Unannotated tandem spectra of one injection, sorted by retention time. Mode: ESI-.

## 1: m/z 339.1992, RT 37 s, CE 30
202.079/1.00 203.086/0.41 202.055/0.05 183.013/0.05 184.017/0.04 96.960/0.04 79.958/0.03.

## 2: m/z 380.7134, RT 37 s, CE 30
126.905/1.00 202.079/0.36 203.086/0.17 380.714/0.14 96.960/0.07 340.203/0.05 297.153/0.04.

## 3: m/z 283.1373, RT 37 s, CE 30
283.138/1.00 202.079/0.31 203.086/0.16 96.960/0.03 183.139/0.02 79.957/0.01 197.029/0.01 267.081/0.01 120.882/0.01.

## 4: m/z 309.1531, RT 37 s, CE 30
96.960/1.00 202.079/0.59 203.086/0.32 266.151/0.17 207.114/0.13 79.957/0.10 195.114/0.08 126.057/0.07 80.965/0.07 144.067/0.06 169.062/0.06 122.976/0.05.

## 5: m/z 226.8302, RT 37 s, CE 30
226.830/1.00 99.926/0.34 202.079/0.33 203.086/0.17 126.997/0.07 146.061/0.03 79.957/0.03 183.005/0.03 144.024/0.02 183.139/0.02 148.040/0.02 100.926/0.02 153.030/0.02 202.102/0.02 80.965/0.02 57.976/0.02 126.905/0.01 138.019/0.01 209.049/0.01 139.039/0.01 183.041/0.01 201.072/0.01.

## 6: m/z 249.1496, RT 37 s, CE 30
184.002/1.00 249.149/0.23 185.001/0.21 202.079/0.14 176.994/0.08 203.086/0.07 191.010/0.05 80.965/0.03.

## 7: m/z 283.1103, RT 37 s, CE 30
283.110/1.00 202.079/0.36 203.086/0.19 183.138/0.04 96.960/0.02 202.055/0.02 201.071/0.01 219.040/0.01.

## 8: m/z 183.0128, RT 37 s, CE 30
112.961/1.00 138.019/0.20 153.006/0.07 123.008/0.06 138.064/0.05 152.986/0.04.

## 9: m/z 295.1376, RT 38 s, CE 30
295.136/1.00 202.079/0.52 203.086/0.27 96.960/0.25 98.956/0.07 79.957/0.05 95.952/0.05 126.056/0.04 197.092/0.03 80.965/0.03 98.964/0.02 201.071/0.02.

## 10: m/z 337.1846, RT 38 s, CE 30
202.079/1.00 203.086/0.49 297.153/0.43 96.960/0.12 210.835/0.07 298.155/0.06 201.071/0.03.

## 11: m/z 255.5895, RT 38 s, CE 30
184.002/1.00 202.079/0.66 203.086/0.31 185.004/0.14 211.133/0.06 176.993/0.05 191.009/0.05 126.905/0.05 113.060/0.04 85.029/0.04 167.143/0.04 183.138/0.03 183.980/0.03.

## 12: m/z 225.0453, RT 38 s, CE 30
144.024/1.00 202.079/0.82 139.034/0.36 203.086/0.35 57.976/0.31 137.036/0.17 126.997/0.13 96.960/0.12 149.036/0.10 126.057/0.07 80.965/0.06 122.036/0.06 207.139/0.05 110.036/0.05 97.041/0.04 98.036/0.04 113.036/0.04 114.002/0.03 155.030/0.03 108.991/0.03.

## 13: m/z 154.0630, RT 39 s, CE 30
80.965/1.00 45.993/0.06 79.957/0.05.

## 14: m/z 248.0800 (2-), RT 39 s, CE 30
248.080/1.00 184.002/0.19 184.505/0.09 202.079/0.07 203.086/0.03 185.003/0.02 249.581/0.02 176.994/0.01 177.497/0.01 191.009/0.01 185.504/0.01 80.965/0.01.

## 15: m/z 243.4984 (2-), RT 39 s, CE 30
243.498/1.00 377.041/0.73 202.079/0.59 79.957/0.46 95.952/0.35 203.086/0.28 180.020/0.17 378.044/0.13 361.047/0.10 390.037/0.07 360.037/0.06 96.960/0.05 328.049/0.05 332.044/0.05 203.519/0.05 159.035/0.05 188.017/0.05 180.521/0.05 195.018/0.04 349.046/0.04 80.965/0.04 211.518/0.04.

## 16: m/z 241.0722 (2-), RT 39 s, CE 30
241.072/1.00 202.079/0.23 184.001/0.20 162.056/0.11 203.086/0.11 184.505/0.11 79.957/0.05 141.066/0.04 161.035/0.02 176.994/0.02 198.112/0.02 169.061/0.02 151.051/0.02 80.965/0.02 177.498/0.02 223.107/0.01 185.003/0.01 195.042/0.01 124.040/0.01 152.034/0.01 466.049/0.01 69.157/0.01.

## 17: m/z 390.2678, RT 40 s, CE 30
390.268/1.00 202.079/0.62 203.086/0.30 61.988/0.04 203.060/0.02.

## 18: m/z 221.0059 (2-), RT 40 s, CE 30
221.006/1.00 79.957/0.40 202.079/0.23 332.056/0.15 203.086/0.11 80.965/0.11 95.952/0.08 96.960/0.05 189.025/0.05 345.052/0.05 333.059/0.04 177.092/0.04 316.061/0.04 361.045/0.04 159.887/0.04 141.019/0.03 258.067/0.03 184.002/0.03 287.060/0.03 245.061/0.03 315.053/0.02 61.988/0.02.

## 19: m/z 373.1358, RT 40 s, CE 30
202.079/1.00 61.988/0.96 203.086/0.42 156.997/0.15 93.035/0.10 158.000/0.08 158.993/0.07 240.104/0.04 94.038/0.03.

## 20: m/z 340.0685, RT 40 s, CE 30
259.109/1.00 340.068/0.54 202.079/0.47 153.067/0.34 260.112/0.29 203.086/0.24 79.957/0.08 154.070/0.04 133.006/0.03 135.021/0.03.

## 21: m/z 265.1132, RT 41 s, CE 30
96.960/1.00 217.108/0.90 75.009/0.53 202.079/0.46 218.112/0.24 203.087/0.21 80.965/0.10 61.988/0.07 79.958/0.07 180.034/0.05 165.055/0.03.

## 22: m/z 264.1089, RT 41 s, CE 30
202.079/1.00 217.108/0.68 203.086/0.53 75.009/0.35 264.109/0.32 96.960/0.18 202.102/0.06 218.112/0.05 165.055/0.05 80.965/0.04 120.061/0.03 119.122/0.03.

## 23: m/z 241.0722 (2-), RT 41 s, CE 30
241.072/1.00 195.041/0.35 202.079/0.30 183.999/0.24 177.030/0.18 184.504/0.18 162.056/0.16 141.067/0.15 203.086/0.15 151.051/0.09 97.029/0.07 169.062/0.07 79.957/0.07 159.035/0.06 149.036/0.06 124.040/0.06 152.036/0.06 184.017/0.06 198.114/0.05 197.155/0.05 196.046/0.04 80.965/0.04.

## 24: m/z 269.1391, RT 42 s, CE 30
62.964/1.00 202.079/0.03.

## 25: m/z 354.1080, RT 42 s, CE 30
269.131/1.00 61.988/0.30 62.964/0.18 270.135/0.10 202.079/0.08 354.107/0.07 203.087/0.04.

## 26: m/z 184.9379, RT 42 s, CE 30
135.945/1.00 114.958/0.21 118.993/0.04 97.066/0.03.

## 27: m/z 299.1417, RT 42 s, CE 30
299.142/1.00 202.079/0.88 203.086/0.42 269.133/0.15 253.254/0.09 282.995/0.09 241.086/0.07 205.160/0.06 84.987/0.03 101.963/0.03 283.996/0.03 225.919/0.03 201.072/0.03.

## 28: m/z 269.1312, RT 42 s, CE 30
62.964/1.00 202.079/0.49 203.086/0.25 72.993/0.21 64.968/0.06 73.997/0.04.

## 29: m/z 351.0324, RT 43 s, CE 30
351.033/1.00 202.079/0.08 96.960/0.04 61.988/0.04 203.086/0.03 265.148/0.03 287.071/0.01 122.976/0.01 271.229/0.01 80.965/0.01 196.013/0.01 79.957/0.01 197.015/0.01 152.027/0.01.

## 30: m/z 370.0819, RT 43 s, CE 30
202.079/1.00 203.086/0.46 269.131/0.39 61.988/0.38 156.996/0.22 62.964/0.09 78.959/0.08 93.035/0.07 277.019/0.06 180.900/0.06 164.905/0.06 163.897/0.05 181.907/0.05 352.047/0.05 226.181/0.04 270.136/0.04 60.968/0.03 197.062/0.03 331.323/0.03.

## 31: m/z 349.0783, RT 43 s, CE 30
202.079/1.00 349.078/0.69 203.086/0.50 79.957/0.20 196.013/0.19 61.989/0.11 80.965/0.06 96.961/0.05 106.981/0.04 265.151/0.03.

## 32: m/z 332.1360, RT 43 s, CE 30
61.988/1.00 202.079/0.90 203.086/0.45 72.993/0.30 80.965/0.23 269.131/0.21 273.085/0.21 248.035/0.12 96.960/0.09 313.259/0.07 211.021/0.07 146.966/0.07 78.959/0.06 62.964/0.05 288.161/0.05 181.025/0.05 166.062/0.05 122.975/0.05 79.957/0.05 255.076/0.05 152.027/0.04 167.032/0.04.

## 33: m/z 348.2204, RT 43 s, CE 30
202.079/1.00 203.086/0.48 348.221/0.25 196.013/0.14 80.965/0.10 79.957/0.09 61.988/0.06 93.973/0.03 99.008/0.03 67.033/0.03.

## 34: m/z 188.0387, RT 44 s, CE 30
188.038/1.00 79.958/0.21 143.071/0.12 106.981/0.12 138.942/0.09 139.937/0.08 96.960/0.08 53.982/0.07 80.965/0.07 45.978/0.07 83.050/0.06 137.940/0.06.

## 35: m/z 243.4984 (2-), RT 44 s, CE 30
202.079/1.00 203.086/0.45 243.498/0.15 377.039/0.11 79.958/0.09 197.191/0.09 95.952/0.07 202.055/0.06 180.018/0.04 378.046/0.03 467.684/0.03 91.610/0.03 77.097/0.03 65.136/0.03.

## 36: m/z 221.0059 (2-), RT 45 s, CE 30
202.079/1.00 79.957/0.60 221.003/0.51 203.086/0.50 156.996/0.35 332.056/0.25 95.953/0.17 80.965/0.11 178.984/0.09 135.013/0.07 316.061/0.07 258.068/0.07 196.988/0.06 189.025/0.06 287.061/0.06 345.053/0.05 317.061/0.05 96.960/0.05 361.044/0.04 71.050/0.04 160.505/0.04 334.673/0.04.

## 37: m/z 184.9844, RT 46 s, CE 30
140.080/1.00 139.076/0.20 141.082/0.10 135.945/0.08 114.958/0.05.

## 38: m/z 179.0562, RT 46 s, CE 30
80.965/1.00 136.027/0.97 111.031/0.52 66.010/0.46 136.015/0.35 79.957/0.34 61.989/0.33 152.035/0.28 99.926/0.27 107.080/0.25.

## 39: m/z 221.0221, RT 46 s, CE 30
221.024/1.00 202.079/0.23 79.957/0.20 203.087/0.12 156.997/0.05 95.953/0.03 80.966/0.03 71.050/0.01 196.990/0.01 189.027/0.01 178.985/0.01 119.977/0.01 180.813/0.01.

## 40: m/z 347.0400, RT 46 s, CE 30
202.079/1.00 203.086/0.47 78.919/0.16 80.965/0.12 140.986/0.08 183.067/0.07 310.142/0.06 122.975/0.04 80.917/0.04 331.265/0.03.

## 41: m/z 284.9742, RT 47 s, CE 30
183.066/1.00 139.076/0.08 184.070/0.08 284.975/0.06 202.079/0.03.

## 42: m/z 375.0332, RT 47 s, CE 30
226.997/1.00 202.079/0.50 78.959/0.41 203.086/0.24 227.997/0.07 78.919/0.05 80.917/0.04 61.988/0.03.

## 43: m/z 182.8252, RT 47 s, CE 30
139.076/1.00.

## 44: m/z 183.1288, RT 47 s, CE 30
139.076/1.00 140.080/0.05.

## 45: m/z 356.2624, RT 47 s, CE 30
202.079/1.00 203.086/0.46 183.066/0.07 79.957/0.06 202.102/0.05 78.919/0.03 201.070/0.03.

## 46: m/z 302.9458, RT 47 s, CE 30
183.066/1.00 202.079/0.82 203.086/0.37 184.070/0.11 139.077/0.09 222.765/0.08 78.919/0.05 224.764/0.05 135.945/0.04 200.003/0.04 96.960/0.04 80.917/0.04.

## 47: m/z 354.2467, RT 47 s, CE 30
202.079/1.00 203.086/0.48 93.035/0.05 80.917/0.05 80.965/0.03.

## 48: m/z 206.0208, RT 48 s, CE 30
202.079/1.00 206.021/0.52 203.086/0.50 144.020/0.43 179.069/0.07 89.999/0.05 80.965/0.05 90.010/0.05 159.065/0.04 160.028/0.04.

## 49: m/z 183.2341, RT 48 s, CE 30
139.076/1.00 140.080/0.06.

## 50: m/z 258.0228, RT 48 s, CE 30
202.079/1.00 172.011/0.75 203.086/0.53 183.066/0.11 95.013/0.07 202.055/0.06 96.960/0.05 202.102/0.05 94.005/0.04 201.072/0.04 184.070/0.04 80.965/0.04 139.077/0.03 210.991/0.03 243.036/0.03.

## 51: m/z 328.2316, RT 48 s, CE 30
202.079/1.00 203.086/0.53 122.976/0.22 183.067/0.22 80.917/0.07 72.993/0.04 201.069/0.04 75.009/0.03.

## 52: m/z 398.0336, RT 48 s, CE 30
352.041/1.00 202.079/0.17 353.045/0.12 203.086/0.09 398.034/0.07.

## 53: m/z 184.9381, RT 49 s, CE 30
140.080/1.00 139.076/0.17 141.082/0.10 135.945/0.05 114.958/0.04.

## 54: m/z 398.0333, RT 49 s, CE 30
352.040/1.00 353.043/0.45 354.040/0.08 398.034/0.07.

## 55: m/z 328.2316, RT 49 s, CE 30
202.079/1.00 203.086/0.45 80.917/0.06 122.976/0.05.

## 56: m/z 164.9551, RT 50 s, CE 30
121.029/1.00 164.955/0.37 80.917/0.06 61.988/0.06 98.963/0.05 149.010/0.04 80.965/0.04 120.046/0.04 78.919/0.03.

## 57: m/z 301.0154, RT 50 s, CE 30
78.959/1.00 202.079/0.56 62.964/0.26 203.086/0.26 183.067/0.20 284.993/0.04 248.974/0.04.

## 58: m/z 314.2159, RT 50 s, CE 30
202.079/1.00 203.086/0.51 202.055/0.06.

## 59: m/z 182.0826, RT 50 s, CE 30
139.076/1.00.

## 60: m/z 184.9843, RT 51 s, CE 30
140.080/1.00 139.077/0.18 135.945/0.16 114.958/0.11 141.082/0.10.

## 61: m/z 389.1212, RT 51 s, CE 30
183.066/1.00 164.035/0.59 202.079/0.50 203.087/0.25 78.919/0.12 165.039/0.07 205.048/0.06 184.070/0.06 139.076/0.05 256.098/0.05 228.067/0.05 80.917/0.04 151.027/0.04 296.259/0.03.

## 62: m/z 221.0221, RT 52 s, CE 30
221.023/1.00 202.079/0.66 203.086/0.30 79.957/0.11 178.984/0.06 95.952/0.04 80.965/0.04.

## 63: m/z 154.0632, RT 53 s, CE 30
80.965/1.00 98.001/0.08 139.040/0.06 45.993/0.06 79.957/0.05 154.064/0.04.

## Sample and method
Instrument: Thermo Orbitrap Exploris 120
Preparation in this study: Cells scraped in cold 80% methanol, sonicated, dried under nitrogen, reconstituted; HILIC (BEH Amide) negative-mode Orbitrap Exploris 120, m/z 70-1050, MS2 HCD; pooled QC injected every 10 runs.
Sample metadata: run type: pooled QC; material: Tumor cells; chromatography: HILIC; ACQUITY UPLC BEH Amide (150 x 2.1 mm, 1.7 μm)
Study: Comparative Untargeted Metabolomics of TIGAR-Knockout and Control HT29 CL.16E Cells
